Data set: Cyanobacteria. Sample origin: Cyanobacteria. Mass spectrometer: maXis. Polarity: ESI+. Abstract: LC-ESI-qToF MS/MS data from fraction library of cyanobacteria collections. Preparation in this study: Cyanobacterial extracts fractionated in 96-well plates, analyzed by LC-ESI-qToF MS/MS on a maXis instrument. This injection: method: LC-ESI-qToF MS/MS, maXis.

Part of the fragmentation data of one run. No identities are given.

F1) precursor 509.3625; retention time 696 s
122.098:2 197.141:2 214.203:2 254.284:2 256.264:5 257.268:3 284.293:5 285.306:2 303.006:2 308.903:2 317.259:2 321.999:2 333.198:2 354.374:2 355.342:2 397.873:2 453.790:2 468.378:2 469.339:4 470.339:2 471.800:2 491.862:2 506.416:2 506.565:2 507.341:2 507.414:3 507.562:2 509.359:100

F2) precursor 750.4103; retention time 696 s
693.349:3 694.352:4 709.380:100 710.384:37 711.380:48 712.381:19 713.389:5

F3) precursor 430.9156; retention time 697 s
158.965:11 165.090:9 226.952:100 227.953:7 228.954:3 294.939:3 429.313:5 429.377:13

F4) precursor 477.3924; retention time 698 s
94.072:34 107.054:47 155.083:36 173.138:37 197.090:45 199.110:30 226.954:65 256.304:34 268.303:34 277.178:42 348.264:31 394.976:30 429.375:36 437.346:31 445.313:48 452.315:35 461.457:38 462.398:43 473.294:34 474.308:32 475.330:52 475.375:46 475.490:29 477.393:100

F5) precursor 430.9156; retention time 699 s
158.964:14 165.086:7 166.096:9 175.116:6 177.095:7 178.091:6 217.117:7 226.950:100 227.953:6 228.949:6 294.939:6 296.332:6 303.217:7 361.230:7 362.930:11 364.931:8 403.390:6 427.332:6 429.265:6 429.318:5 429.371:10

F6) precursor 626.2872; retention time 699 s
105.069:47 122.098:9 174.150:10 217.085:11 221.142:9 268.180:9 284.814:9 309.235:12 311.297:24 312.296:14 314.289:9 336.264:10 340.359:15 352.893:16 376.075:14 420.895:12 467.269:11 489.381:12 490.396:13 494.580:10 558.860:10 561.409:9 583.570:10 623.690:13 624.611:25 624.645:27 624.737:9 626.285:100

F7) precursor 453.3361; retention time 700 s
187.037:28 188.039:6 214.251:2 233.094:4 254.281:3 337.854:3 370.825:3 389.843:3 450.393:4 450.911:3 450.987:3 451.331:3 453.335:100

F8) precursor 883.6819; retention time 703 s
187.037:100 188.039:19 205.046:5 268.900:3 294.943:3 335.116:3 378.887:3 388.873:3 432.346:3 438.359:4 452.519:24 453.335:90 453.407:4 453.520:12 454.265:3 454.338:45 455.274:5 455.342:14 456.340:3 494.558:4 551.269:3 710.396:5 711.383:4 824.537:3 881.568:5 883.675:28

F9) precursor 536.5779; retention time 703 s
128.108:3 128.956:3 154.120:2 167.072:4 192.108:2 244.989:3 254.105:3 254.179:3 255.100:3 256.152:3 256.979:2 283.210:3 284.291:8 284.328:3 285.298:5 329.225:3 333.126:3 362.921:3 399.301:3 431.353:2 469.328:5 472.792:3 492.563:4 492.825:3 493.554:4 533.404:4 534.407:3 536.576:100

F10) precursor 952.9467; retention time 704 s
189.046:8 226.954:16 263.158:8 311.012:8 347.191:9 362.921:21 379.953:8 447.886:10 459.011:8 469.345:8 489.199:9 520.576:15 521.412:10 522.597:100 522.722:9 523.441:9 523.598:32 524.609:18 524.656:8 566.886:8 635.181:8 701.057:8 702.892:10 712.390:8 721.567:7 746.250:8 949.551:7 952.949:10

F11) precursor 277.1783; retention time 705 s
146.149:5 169.971:5 172.118:5 236.067:4 254.060:7 256.065:5 275.127:7 275.168:5 277.176:100

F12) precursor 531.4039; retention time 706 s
126.113:2 150.027:2 158.964:3 163.144:2 191.103:37 192.108:4 209.113:4 221.950:2 226.951:23 227.953:2 250.118:2 253.104:20 254.110:7 307.167:2 362.925:2 445.316:3 446.331:2 453.790:2 469.360:2 526.387:2 527.405:2 528.437:2 528.550:2 529.286:2 529.333:4 529.371:5 529.464:2 531.403:100

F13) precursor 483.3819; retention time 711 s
117.107:8 174.022:8 181.950:7 205.083:88 206.084:7 244.930:9 256.293:7 257.309:8 380.726:8 395.891:9 424.183:9 436.335:5 451.094:9 463.359:7 464.426:8 465.447:7 480.550:100 480.960:7 481.191:8 481.375:6 481.555:80 483.379:69

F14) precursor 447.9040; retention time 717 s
63.071:6 107.969:5 140.040:6 140.977:6 158.966:5 196.982:6 221.198:8 226.950:10 227.011:6 242.929:6 310.946:6 379.007:5 403.351:6 405.313:4 406.138:5 407.329:100 407.395:5 407.949:6 408.334:36 409.338:12 425.344:20 426.346:17 427.345:6 445.364:11 445.402:4 445.459:6 446.290:10 446.332:5

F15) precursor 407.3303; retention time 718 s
84.968:2 90.999:2 200.957:3 226.952:5 228.130:2 249.894:2 250.178:2 270.976:2 275.265:3 277.164:2 292.275:3 294.939:2 325.287:2 361.354:3 404.213:2 405.157:2 405.308:2 405.343:2 405.376:3 407.327:100

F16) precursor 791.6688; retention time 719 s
90.978:6 175.036:5 226.953:11 249.904:5 273.186:5 275.857:8 317.911:5 334.845:5 355.033:6 362.922:6 370.162:5 384.262:5 402.167:5 405.307:8 407.031:6 407.328:100 408.329:26 425.339:21 428.356:5 430.892:5 480.377:5 486.960:5 655.489:5 719.583:7 755.394:5 788.717:5 789.552:6 791.668:21

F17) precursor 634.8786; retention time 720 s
90.980:13 158.964:23 196.133:11 226.951:76 227.965:11 247.126:9 262.257:9 271.136:9 274.173:10 294.935:10 296.320:11 361.243:10 362.927:100 430.914:62 431.909:17 446.382:10 476.402:11 498.893:11 500.907:10 534.328:12 567.409:16 569.461:9 594.654:9 598.889:15 599.415:11 619.516:10 631.475:11 632.459:19

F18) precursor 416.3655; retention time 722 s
106.072:5 107.048:6 137.056:4 138.069:5 150.065:6 151.078:20 152.084:23 164.078:6 175.108:5 177.090:5 189.128:6 191.105:5 206.130:6 271.717:6 302.908:5 347.265:5 351.190:6 378.998:6 398.226:5 413.271:9 413.453:5 414.286:9 414.384:7 416.364:100

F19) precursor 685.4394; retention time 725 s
616.569:1 685.437:100

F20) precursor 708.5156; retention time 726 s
151.978:8 236.243:9 242.196:8 358.210:8 371.173:9 439.200:27 439.259:8 439.417:8 440.208:14 466.520:8 467.522:12 495.266:75 496.267:28 497.276:19 551.326:45 552.324:29 553.345:14 607.384:25 608.403:13 643.533:11 644.522:10 663.449:56 664.457:26 665.459:8 666.480:12 705.479:11 706.630:26 708.512:100

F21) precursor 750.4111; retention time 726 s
226.947:13 261.121:9 379.177:8 430.906:8 475.296:8 494.569:14 495.572:8 498.916:8 563.480:8 596.375:9 616.563:11 627.444:8 635.105:8 664.449:8 685.430:72 686.433:47 687.369:8 687.445:20 693.342:10 694.350:13 709.377:100 710.384:33 711.380:33 711.564:8 712.377:30 747.836:12 748.632:8 750.414:12

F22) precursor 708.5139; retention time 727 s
158.967:4 226.949:4 383.132:3 439.197:20 440.197:7 495.264:69 496.264:15 497.272:6 551.325:27 552.331:15 555.336:4 607.389:18 608.394:6 609.400:4 643.516:3 643.644:3 663.452:100 664.456:57 665.463:12 666.476:4 705.492:4 706.631:13 708.509:97

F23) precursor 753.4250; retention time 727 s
163.151:4 178.099:4 218.909:4 226.952:7 263.128:4 331.163:4 363.950:5 385.172:4 397.213:4 423.288:6 430.908:6 447.904:6 495.580:5 520.430:4 560.158:4 685.142:4 685.434:100 686.151:5 686.249:5 686.438:33 687.429:16 694.342:7 709.377:31 710.379:20 711.380:21 712.374:13 713.373:4 753.419:6

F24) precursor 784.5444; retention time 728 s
118.123:12 122.096:100 123.092:34 124.085:14 125.084:14 126.128:9 158.957:7 170.194:8 226.952:12 294.933:12 304.222:7 314.182:8 320.864:7 416.331:8 453.293:7 496.274:12 566.898:11 583.879:17 608.416:9 663.457:11 664.459:16 685.438:62 686.434:37 687.434:9 726.481:8 781.728:11 782.558:12 784.533:13

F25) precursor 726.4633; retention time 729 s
685.437:100 686.439:45 687.441:11

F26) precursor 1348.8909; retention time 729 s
187.111:4 226.952:4 325.103:4 333.347:4 353.172:4 362.925:7 430.917:9 483.384:3 498.890:4 515.891:3 609.905:4 680.495:3 685.434:100 685.664:4 686.060:5 686.438:55 686.649:3 687.444:31 687.605:5 688.443:9 702.868:5 703.442:4 703.487:4 825.514:4 864.781:4 882.902:4 913.783:4 1348.879:13

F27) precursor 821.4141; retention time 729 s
157.090:11 158.964:8 160.135:7 161.104:7 162.123:6 164.139:6 226.953:17 228.103:8 270.973:7 353.243:7 356.073:7 365.924:6 388.355:9 397.277:7 414.207:7 456.868:7 463.872:7 488.326:12 536.579:7 572.507:8 648.436:6 677.542:6 684.789:6 685.437:100 686.433:25 687.439:13 754.421:6 819.563:10

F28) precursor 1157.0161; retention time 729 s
226.953:9 294.938:5 298.185:5 362.932:3 363.195:4 388.857:4 481.316:4 491.512:4 492.546:5 493.383:5 494.391:6 494.566:100 495.567:35 496.334:4 496.466:3 496.573:6 497.394:7 497.571:5 498.378:3 498.894:7 607.396:3 629.050:4 667.452:3 685.435:5 704.940:4 822.309:4 826.795:4 1157.016:7

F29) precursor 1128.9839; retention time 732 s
158.961:6 226.950:17 252.872:5 278.176:5 279.186:5 317.664:5 362.921:7 398.834:6 430.916:10 431.919:5 466.533:100 467.536:20 467.781:5 496.215:5 506.872:6 524.822:4 591.327:5 600.861:5 685.436:11 686.420:5 804.864:5 957.825:4 974.895:6 1051.815:5 1093.973:4 1103.883:5 1120.323:5 1128.974:12

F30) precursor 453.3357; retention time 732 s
109.101:4 126.131:4 137.994:3 140.153:4 158.961:3 182.974:3 184.207:4 187.036:33 188.040:4 189.038:3 210.116:3 228.269:3 228.754:3 256.262:3 257.305:3 300.196:4 320.861:4 350.839:3 382.311:3 384.248:4 411.244:3 415.046:4 420.220:3 423.302:3 439.372:4 451.271:3 451.360:11 453.334:100

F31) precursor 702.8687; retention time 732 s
158.965:22 185.040:6 226.950:44 227.957:5 292.136:5 294.940:10 320.116:5 345.961:7 350.198:5 360.221:5 362.926:34 430.914:100 431.921:10 498.898:18 499.922:6 506.908:5 566.882:21 567.879:6 607.391:7 622.524:5 634.859:8 635.500:6 636.506:7 663.447:13 677.083:5 699.407:7 699.538:5

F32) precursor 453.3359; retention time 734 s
135.080:3 184.888:3 187.036:28 188.037:5 188.980:3 189.040:3 200.962:4 211.037:3 216.922:4 226.949:3 249.916:3 256.156:3 259.030:3 259.140:3 317.922:3 320.866:3 371.081:3 385.238:3 398.802:3 404.165:4 413.265:7 422.494:3 424.247:3 432.821:4 437.437:3 450.500:3 451.354:5 453.333:100

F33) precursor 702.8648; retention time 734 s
158.963:15 190.972:9 209.115:8 215.025:9 226.949:59 227.974:11 268.133:8 294.937:15 315.153:8 362.925:26 370.300:8 371.258:8 376.364:10 430.912:100 431.278:9 431.911:14 432.922:9 447.982:9 456.345:8 496.595:8 498.890:11 500.960:13 512.492:10 523.454:8 542.883:9 566.882:16 568.883:8 658.652:8

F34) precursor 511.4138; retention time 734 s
121.099:6 122.098:6 142.085:6 160.079:6 161.023:9 174.873:5 200.167:5 231.097:19 239.259:7 254.287:10 282.304:7 284.300:11 308.990:6 319.300:6 352.805:7 404.926:6 464.379:7 466.464:7 467.500:9 469.801:5 473.094:8 508.547:31 508.576:72 509.128:5 509.381:7 509.579:32 509.676:7 511.409:100

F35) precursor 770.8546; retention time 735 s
90.977:9 158.964:26 216.924:10 226.951:68 261.060:8 273.179:8 282.000:8 294.939:17 331.355:9 345.154:8 362.924:28 363.920:10 430.914:100 431.912:10 498.899:59 499.906:17 566.888:57 567.883:19 634.872:65 635.488:13 637.485:9 702.872:16 704.601:10 706.620:17 766.049:8 767.513:13 767.604:14 768.554:11

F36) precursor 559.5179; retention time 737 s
176.041:10 188.981:9 226.959:12 357.137:7 362.926:8 379.906:8 445.282:8 472.342:10 486.367:7 486.382:7 492.970:8 501.260:11 508.419:11 521.362:8 527.451:8 556.438:7 557.350:7 557.398:6 557.457:8 557.581:8 559.517:100

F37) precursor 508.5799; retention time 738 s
101.012:8 172.110:8 195.150:8 209.130:8 226.246:10 226.953:9 228.100:8 256.266:10 256.300:8 268.298:10 270.315:16 304.980:8 308.283:8 352.129:8 388.296:8 396.421:10 431.245:8 465.519:6 466.490:14 505.515:10 505.819:10 506.394:7 506.411:9 506.427:15 506.567:23 508.579:100

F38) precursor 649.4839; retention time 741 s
158.094:9 158.966:14 174.161:9 175.957:9 187.065:8 222.120:9 226.951:13 242.934:11 243.944:9 286.325:14 343.261:10 350.221:8 353.252:10 367.225:8 369.246:14 379.934:10 398.298:9 447.903:12 448.392:8 468.357:25 469.362:20 515.901:8 604.419:10 620.406:10 646.484:16 646.527:15 647.437:21 649.478:100

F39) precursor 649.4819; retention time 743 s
113.025:11 147.038:10 179.108:11 226.951:24 245.114:10 257.114:8 282.317:16 297.141:10 301.124:14 312.190:11 324.182:10 325.150:14 352.231:9 355.216:10 366.229:10 379.903:9 383.273:10 447.909:13 468.353:36 469.365:34 514.889:10 521.345:10 560.438:12 609.572:12 628.498:10 631.475:12 647.444:39 649.482:100

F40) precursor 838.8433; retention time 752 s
158.963:7 171.115:6 180.156:5 226.953:100 227.950:6 246.225:5 292.965:6 294.942:10 339.859:6 362.930:12 396.209:5 413.278:5 430.918:29 432.923:6 433.345:7 464.260:5 566.895:34 567.890:8 632.543:5 634.873:8 702.862:19 702.965:5 703.864:7 703.924:6 707.630:5 770.847:9 836.571:6 838.844:8
